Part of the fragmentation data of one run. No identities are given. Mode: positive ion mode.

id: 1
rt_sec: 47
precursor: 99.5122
mzs: [97.0324,83.0011,84.0440,83.0482,79.0162,90.9480,84.0841,87.0969]
intensities: [100,82,79,76,64,51,19,17]

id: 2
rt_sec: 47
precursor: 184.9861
mzs: [167.1047,166.0572,163.9725,97.0665,114.9597,121.0673,84.9671,166.0867,125.0616,143.9978,154.0476,97.9669,139.9759,169.0205,114.0916,116.9680,138.0256,142.9602,175.0810,85.0605,99.9676,143.0362,173.0716,119.0500,157.9936,172.0556,167.9856,143.9556,149.0607,142.0843,138.0607,142.9863,163.9439,96.9619,111.1148,127.0773]
intensities: [100,71,66,63,60,60,59,59,56,56,56,54,54,54,53,53,53,53,53,52,52,52,52,51,51,51,50,49,48,47,46,45,45,43,42,42]

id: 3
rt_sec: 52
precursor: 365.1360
mzs: [365.1341,205.0959,233.0815,165.0941,233.1487,130.0644,121.0674,175.1073,193.0538,363.1950,239.0937,246.0421,188.0729,229.0563,275.0880,265.0836,248.0295,183.1034,167.0850,276.1541,149.0620,300.0689,324.1885,229.1165,235.1017,185.0095,234.0877,208.0871,349.1327,159.0651,160.0949,237.0752,297.0595,305.1321,126.9586,238.0834]
intensities: [100,43,12,10,9,9,9,9,9,9,9,9,9,9,9,8,8,8,8,8,8,8,8,8,8,8,7,7,7,7,7,7,7,7,7,7]

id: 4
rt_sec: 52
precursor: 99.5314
mzs: [88.0261,79.0180,91.1092]
intensities: [100,74,44]

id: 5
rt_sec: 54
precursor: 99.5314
mzs: [98.0082,87.0024,96.0070,88.0254,81.0689,97.0422]
intensities: [100,97,86,65,49,30]

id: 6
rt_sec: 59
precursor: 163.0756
mzs: [163.0733,139.9780,112.0367,135.0150,106.0415,161.0546,129.0549,134.0418,118.0477,127.0728,111.0408,84.9560,91.0314,125.9842,153.0522,153.0227,145.0836,105.0323,132.9530,82.0708,95.0450,127.1131,143.9976,139.0693,131.0274,76.0160]
intensities: [100,62,49,46,46,41,40,38,37,37,36,35,34,34,32,32,31,31,30,29,29,26,24,21,20,3]

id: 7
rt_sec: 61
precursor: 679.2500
mzs: [337.1045,365.1372,366.1385,338.1098,365.1893,365.2286,231.0495,616.1953,548.0787,258.1281,252.9666,477.2603,635.9392,203.0218,206.0957,345.1837,364.4274,163.0745,309.0131,188.0970,508.1305,402.9826,504.0559,583.7165,493.2410,566.2019,368.8739,339.0169,343.1514,369.1107,388.0764,577.1351,311.0996,385.1172,433.9151,483.9901]
intensities: [100,96,60,38,20,20,19,18,17,16,16,16,15,15,15,14,14,14,14,13,13,13,13,12,12,12,12,11,11,11,11,11,11,11,11,11]

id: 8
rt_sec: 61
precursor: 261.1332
mzs: [261.1320,243.1348,186.0765,181.0769,95.0160,125.0993,146.9978,89.0618,184.0641,188.0615,225.0687,231.0934,244.1682,183.0244,139.0506,199.0668,171.0375,184.9905,196.0153,205.0808,199.0430,196.1239,103.0896,127.0056,225.1552,215.0505,144.0820,159.0876,115.0770,230.0684,159.9791,181.0555,189.0963,191.0617,143.0006,219.0565]
intensities: [100,36,29,24,23,23,23,22,21,21,20,19,19,19,19,19,18,18,18,18,18,17,17,17,17,16,16,16,16,15,15,14,14,14,14,14]

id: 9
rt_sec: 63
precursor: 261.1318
mzs: [261.1302,243.1335,242.1515,209.0921,143.1077,225.1493,132.1003,191.1057,218.0230,219.0546,243.0454,188.0834,209.9843,129.1093,218.0905,182.0870,244.0720,125.0966,109.0331,181.0555,128.0699,232.0934,245.0687,214.0313,149.1009,199.0782,183.1025,193.0787,125.0571,144.9975,216.1190,222.0397,247.0786,178.9137,244.0285,167.0644]
intensities: [100,27,22,19,19,16,16,15,15,15,14,14,14,14,13,13,13,13,12,12,12,12,12,12,12,12,12,12,11,11,11,11,11,10,10,10]

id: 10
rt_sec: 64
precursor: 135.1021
mzs: [117.0901,97.9879,99.0859,116.0025,89.0618,123.0266,124.0542,106.0785,118.0954,126.0351,81.0779,112.0306]
intensities: [100,82,80,72,70,65,64,58,57,53,51,17]

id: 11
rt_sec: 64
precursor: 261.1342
mzs: [261.1311,245.0714,206.8644,239.0908,197.1349,180.0899,162.0809,251.0762,86.0971,125.0961,168.0734,230.0565,105.0493,127.0752,243.1351,198.1227,113.0578,186.0875,213.0842,227.0179,192.0304,159.0527,185.0745,167.0517,217.1052,224.0649,172.0271,192.0029,212.0957,143.1291,190.1313,199.0417,199.0641,167.0337,210.0968,120.0806]
intensities: [100,41,30,28,25,24,24,23,23,23,23,23,23,23,23,22,22,21,21,21,20,20,20,19,19,19,19,19,19,19,19,19,19,18,18,17]

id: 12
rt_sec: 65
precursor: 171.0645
mzs: [139.0380,171.0684,109.1038,148.0462,95.0497,129.0235,159.0752,82.0277,95.0849,169.0646,100.0461,166.0432,141.8807,155.0710,126.0931,125.9874,111.0458,124.0830,109.0622,153.0526,160.0723,140.0465,151.0030,152.0529,132.0034,105.0387,153.0893,153.9416,107.0781,112.0368,160.0546,130.0213,154.9547,148.0153,144.0010,84.9616]
intensities: [100,61,56,51,50,50,50,46,45,45,41,41,40,40,40,39,38,38,37,37,37,37,37,37,36,33,33,33,32,32,32,30,29,27,22,13]

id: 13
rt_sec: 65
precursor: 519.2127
mzs: [205.0977,188.0718,337.1047,498.4831,118.0846,456.9457,372.1270,215.0593,184.1155,407.0560,507.9739,338.1062,451.1038,357.1693,311.9209,357.1299,189.0757,217.0612,500.9587,333.1344,476.9001,305.9245,341.1326,331.1345,366.9902,249.0514,357.0002,358.1168,163.8142,197.0495,237.0752,327.0695,367.9315,235.0804,265.1031,319.1111]
intensities: [100,88,45,33,26,23,22,21,21,21,21,20,20,19,19,19,18,18,18,18,18,18,17,17,17,17,17,17,16,16,16,15,15,15,15,15]

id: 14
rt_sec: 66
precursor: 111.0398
mzs: [100.0341,99.0186,88.0287,87.0062,93.0706,108.0410,106.0334]
intensities: [100,95,87,71,68,61,49]

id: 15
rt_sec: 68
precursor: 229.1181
mzs: [229.1161,207.0529,149.0608,211.1016,86.0951,183.1121,184.1316,118.0878,179.0865,196.0737,158.0836,172.0948,114.9811,205.1321,109.0642,167.0721,211.0140,116.0710,193.1559,141.9587,211.0330,105.9392,171.0583,105.0285,150.0613,177.9761,178.9987,179.0333,184.1142,78.0928,115.0834,95.9972,97.0990,149.0960,154.9768,138.0910]
intensities: [100,92,82,80,74,72,69,57,56,55,53,52,50,48,45,45,45,43,43,42,42,41,41,40,40,39,36,36,35,34,34,33,33,33,33,32]

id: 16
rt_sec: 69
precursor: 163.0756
mzs: [105.0334,163.0734,140.0152,129.0483,161.0623,139.9826,144.9928,124.0409,132.8224,154.0477,138.0257,114.1214,128.0384,141.0624,142.0488,116.9831,137.0627,140.9774,145.0813,130.0576,141.1309,119.0327]
intensities: [100,91,42,41,41,40,40,39,39,38,35,34,33,30,30,28,26,25,24,22,7,5]

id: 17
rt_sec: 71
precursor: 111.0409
mzs: [88.0224,97.0285,108.0844,87.9993,99.0104,79.0145,97.9902,100.0242,101.1109,100.9570]
intensities: [100,96,55,53,51,49,43,42,36,23]

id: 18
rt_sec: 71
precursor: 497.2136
mzs: [337.1045,338.1022,339.1062,365.1324,182.0817,365.1795,143.1077,394.6530,313.0386,183.1053,268.1743,163.0771,173.0482,305.7334,224.0768,340.1089,430.0600,157.0780,349.1366,181.0802,395.1705,205.0867,337.0505,339.2844,369.0613,136.0730,181.0612,233.0790,321.1245,325.1237,365.2708,333.2506,283.1495,371.1689,339.2185,371.1114]
intensities: [100,41,20,16,12,12,11,10,10,9,9,9,9,9,9,9,9,9,9,9,9,8,8,8,8,8,8,8,8,8,8,8,7,7,7,6]

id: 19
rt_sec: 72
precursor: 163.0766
mzs: [105.0336,163.0773,139.9837,84.9607,148.0442,118.0446,140.9844,139.0483,100.8910,156.0851,106.0333,116.9658,127.0683,145.0861,140.0323,130.0394,128.0811,141.0907,154.9570,95.0450,125.9814,127.0056,143.9913,150.9540,79.9450,131.0457,147.0974]
intensities: [100,66,57,43,43,36,36,33,30,29,29,29,27,27,26,24,23,23,23,21,21,21,15,15,14,11,9]

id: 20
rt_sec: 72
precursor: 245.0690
mzs: [217.0764,222.9441,199.0641,235.0863,125.1007,84.0896,126.0997,236.0781,173.0821,180.0936,187.0568,227.0236,154.9100,132.1057,188.0847,158.0686,77.0369,77.9927,222.9797,170.0768,105.0346,152.1190,95.0857,150.0832,167.0812,187.0976,216.0955,191.0671,200.0287,211.0631,133.0585,158.0861,184.1693,151.0713,226.9937,228.0763]
intensities: [100,100,87,71,67,57,55,55,54,54,54,53,52,51,50,48,47,47,47,46,45,45,45,45,45,45,45,44,43,43,41,41,41,40,40,40]

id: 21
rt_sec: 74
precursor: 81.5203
mzs: [79.0215,79.5171]
intensities: [100,53]

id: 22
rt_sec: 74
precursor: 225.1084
mzs: [225.1110,161.0774,217.0629,184.9770,143.0505,201.0775,167.0798,211.8669,121.0345,160.9923,191.1441,199.0639,209.1150,162.0073,105.0326,163.1024,194.9756,157.0723,150.9785,202.9737,85.0642,196.0905,126.9989,113.9643,208.1043,184.1019,156.0678,207.1062,223.0391,183.0944,220.9921,165.0583,209.1524,125.0971,207.0701,109.0975]
intensities: [100,33,32,31,30,29,28,28,27,27,27,27,26,26,25,25,25,24,23,23,22,22,22,21,20,19,19,17,17,16,16,15,15,15,14,10]

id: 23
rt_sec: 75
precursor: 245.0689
mzs: [167.0866,176.0689,204.9386,177.0464,217.0765,227.0597,210.1399,85.0642,149.0646,159.0676,229.1014,172.0986,142.1507,159.0325,185.0365,199.0191,189.1018,191.0562,198.9714,155.0388,184.1046,217.1138,234.0755,235.0224,236.0874,222.9354,184.0507,186.1076,211.1325,235.0834,200.0667,114.0896,143.1100,151.1227,189.1292,220.9980]
intensities: [100,85,78,71,69,69,68,67,67,64,64,62,60,60,59,58,57,56,56,54,53,53,53,53,53,52,48,48,48,48,47,46,46,46,46,46]

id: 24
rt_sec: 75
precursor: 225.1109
mzs: [225.1098,159.9691,166.0714,180.0857,209.1517,217.0699,96.0342,103.0553,124.0320,191.1084,189.0909,152.0749,170.9803,175.0547,175.0836,223.0438,114.0896,153.0548,180.9967,206.1328,100.0341,163.0339,192.0661,145.0191,207.0301,222.9234,143.1050,115.9767,108.0906,144.0820,167.0695,99.0443,141.9375,157.0455,209.1122,166.9102]
intensities: [100,77,48,48,46,46,44,42,42,42,41,40,39,39,38,37,37,37,37,35,35,35,34,33,33,32,31,29,28,28,28,27,27,27,27,25]

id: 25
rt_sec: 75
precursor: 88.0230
mzs: [87.5280,88.0179,87.0988]
intensities: [100,35,33]

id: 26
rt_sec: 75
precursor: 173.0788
mzs: [173.0766,155.1051,137.0953,97.0638,137.0603,125.9926,153.9588,161.0850,128.1127,142.0535,147.0565,110.0715,153.0621,161.0270,109.1016,115.0772,113.0598,150.0102,132.0833,131.9988,157.0953,148.0564,95.0898,109.0373,120.1372,125.9659,140.0394,99.0285,114.0853,112.9668,112.9879,139.0366,131.9417,113.0957,152.0210,107.0328]
intensities: [100,53,42,41,35,31,28,28,28,27,26,26,25,25,25,25,23,23,23,22,22,21,20,19,19,19,19,19,19,18,18,18,17,16,16,15]

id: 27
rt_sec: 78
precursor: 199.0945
mzs: [188.0532,179.0651,153.0925,153.0620,180.0921,183.0968,164.0380,179.0847,188.0857,181.0877,125.0948,137.0625,181.0516,186.0709,176.9726,159.9720,178.0529,105.0325,141.0528,165.0735,173.0480,179.0359,167.0514,140.0464,159.0725,183.0028,182.9598,109.9588]
intensities: [100,87,66,65,64,64,63,61,61,56,54,54,49,47,46,44,43,42,42,42,42,42,39,38,38,37,35,29]

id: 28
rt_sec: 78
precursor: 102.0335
mzs: [88.0226,97.0289,79.0175,84.9607,91.0257,100.0082,91.8927,85.0293]
intensities: [100,94,47,44,19,18,5,4]

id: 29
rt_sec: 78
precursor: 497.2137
mzs: [337.1057,338.1071,181.0768,366.2360,434.0432,182.0806,266.0294,295.0887,411.7057,241.0589,343.0222,355.0528,318.0602,337.1888,341.1028,188.0662,365.0992,378.1220,181.0259,195.0199,361.1477,340.0644,402.2802,483.1241,136.1215,291.9991,320.1913,240.9354,365.1322,409.1159,149.0862,265.0704,287.0297,321.1312,326.1888,327.1410]
intensities: [100,47,15,14,13,13,12,12,12,12,12,11,11,11,11,11,11,11,10,10,10,10,10,10,10,10,10,9,9,9,9,9,9,9,9,9]

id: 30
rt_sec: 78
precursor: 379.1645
mzs: [205.0933,219.0521,333.1593,149.0653,348.0373,146.0591,237.0648,238.0667,287.0465,286.0739,184.1045,219.1486,189.0415,361.1061,206.0356,379.1602,323.1366,115.0087,229.0380,360.1622,230.1195,193.0564,125.0948,194.7896,256.9027,263.0769,271.2693,145.0573,188.0696,211.0399,253.0834,355.1939,219.0161,227.0625,322.1259,139.0740]
intensities: [100,77,76,51,50,48,46,44,43,40,39,38,37,37,36,36,35,35,35,35,34,34,32,32,32,32,32,31,31,31,31,31,30,30,30,29]

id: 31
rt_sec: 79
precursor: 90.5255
mzs: [88.0233,87.0034,90.5243,85.5232,79.0197,87.2770,80.8631,79.5331,88.7992]
intensities: [100,60,58,50,43,43,23,18,16]

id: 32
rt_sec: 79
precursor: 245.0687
mzs: [217.0732,235.0774,102.0546,127.0503,157.0254,158.0760,185.0778,228.1442,118.0434,196.8791,138.1307,167.1594,203.0614,181.0554,191.0576,202.1586,210.1426,238.0096,151.0932,143.1075,188.0778,132.1015,216.1363,226.2124,227.2093,132.9553,163.0693,181.0768,120.0783,186.1306,199.0669,227.1224,201.1168,204.9697,209.1523,169.0928]
intensities: [100,98,73,69,65,65,65,65,64,63,62,62,61,59,58,57,57,57,56,56,56,54,51,50,49,48,48,48,47,47,46,46,44,43,43,42]

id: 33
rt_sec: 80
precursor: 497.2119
mzs: [337.1054,181.0714,338.1065,365.1343,213.0520,188.0833,278.0337,293.0363,462.0679,357.0825,360.0340,402.1287,319.0361,224.0378,313.0417,339.1032,471.9973,340.1158,267.1526,181.0527,470.9655,297.9817,315.0888,363.0697,205.1001,378.9576,305.0867,311.2590,394.8934,421.1100,436.1126,203.0245,288.0512,291.0351,316.0460,123.9168]
intensities: [100,27,24,23,12,12,12,12,12,12,11,11,11,10,10,10,10,9,9,9,9,9,9,9,8,8,8,8,8,8,8,8,8,8,8,8]

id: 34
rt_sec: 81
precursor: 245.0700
mzs: [173.0479,199.0617,169.9444,219.1014,198.1363,168.0757,138.0278,145.0860,227.0564,172.0477,212.9591,218.1196,150.0612,167.0848,105.0365,158.1285,172.0946,143.0646,229.1162,109.0019,149.1298,179.0438,218.0726,130.0891,105.0651,205.0408,111.0424,142.0202,181.0488,229.0891,109.0392,213.1332,128.1057]
intensities: [100,87,78,74,69,68,67,67,66,62,60,60,59,59,58,57,57,56,56,54,54,54,53,50,49,49,48,48,48,48,47,46,44]

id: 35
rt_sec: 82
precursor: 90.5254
mzs: [88.0228,87.5037,80.5166,88.0700,88.5259,79.5419,90.5237]
intensities: [100,64,62,62,54,21,12]

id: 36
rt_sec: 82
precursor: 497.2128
mzs: [337.1045,338.1037,185.0256,418.1410,365.1328,211.0948,314.1014,370.1005,150.0612,235.0832,339.1195,384.0292,292.1351,459.0088,97.0382,337.3787,445.5255,205.0352,310.9873,280.0829,239.0228,451.1328,149.0571,445.8991,118.0909,163.1099,184.9931,299.1395,351.0966,398.1794,339.2950,378.9886,181.0635,199.0667,292.0298,335.1438]
intensities: [100,25,14,14,13,13,13,12,11,11,11,11,11,11,11,11,11,11,11,10,10,10,10,10,10,10,9,9,9,9,8,8,8,8,8,8]

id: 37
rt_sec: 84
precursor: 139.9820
mzs: [139.9823,121.0416,113.1004,97.0634,127.0536,95.0861,93.0687,123.0795,116.9676,135.0474,118.0495,82.0255,138.0257,109.0394,124.9882,129.0302,96.9756,123.0464,98.9513,125.9949,90.1119,115.9682,127.9844,111.0394,114.0981,126.9653]
intensities: [100,61,51,49,44,42,36,35,34,32,30,29,25,21,21,20,20,19,19,18,18,18,17,16,15,15]

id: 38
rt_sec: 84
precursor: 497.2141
mzs: [337.1036,365.1474,338.1069,181.0796,188.0698,137.0720,430.1340,241.1367,143.1171,187.0759,329.0644,294.1539,207.0416,306.2653,133.0494,241.0715,296.1521,238.0435,269.0083,395.1585,205.0927,321.1136,172.0948,235.0743,296.1247,340.1087,313.0349,227.2664,315.9967,462.1880,401.1289,265.0383,295.0924,354.1359,263.9486,327.1126]
intensities: [100,16,14,14,14,10,9,9,9,8,8,8,7,7,7,7,7,7,7,7,7,7,7,7,7,7,6,6,6,6,6,6,6,6,6,6]

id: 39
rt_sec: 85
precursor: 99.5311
mzs: [99.5297,88.0245,85.5233,76.5196,90.5295]
intensities: [100,92,53,48,40]

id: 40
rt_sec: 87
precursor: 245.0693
mzs: [245.0717,217.0692,187.0967,149.0620,199.1425,186.1145,199.0597,205.0866,217.0482,185.0647,167.0850,183.1083,200.9225,181.0535,182.0667,209.1438,128.1104,132.1062,143.0363,116.0688,130.1582,198.1349,235.0999,108.0575,207.1446,158.9774,229.0383,96.9952,222.9560,109.0767,169.0464,194.9535,191.0864,199.0275,203.9334,160.9866]
intensities: [100,63,37,35,34,32,32,31,29,29,28,27,27,26,26,26,25,25,25,24,24,24,24,23,23,22,22,22,22,21,21,21,20,20,19,19]

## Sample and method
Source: Homo sapiens
Mass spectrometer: maXis (Bruker Daltonics maXis series)
Preparation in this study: Stool swab extraction in 96-well plates; C18 reversed-phase LC-MS/MS, positive mode, maXis QTOF.
Sample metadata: material: human stool
Dataset: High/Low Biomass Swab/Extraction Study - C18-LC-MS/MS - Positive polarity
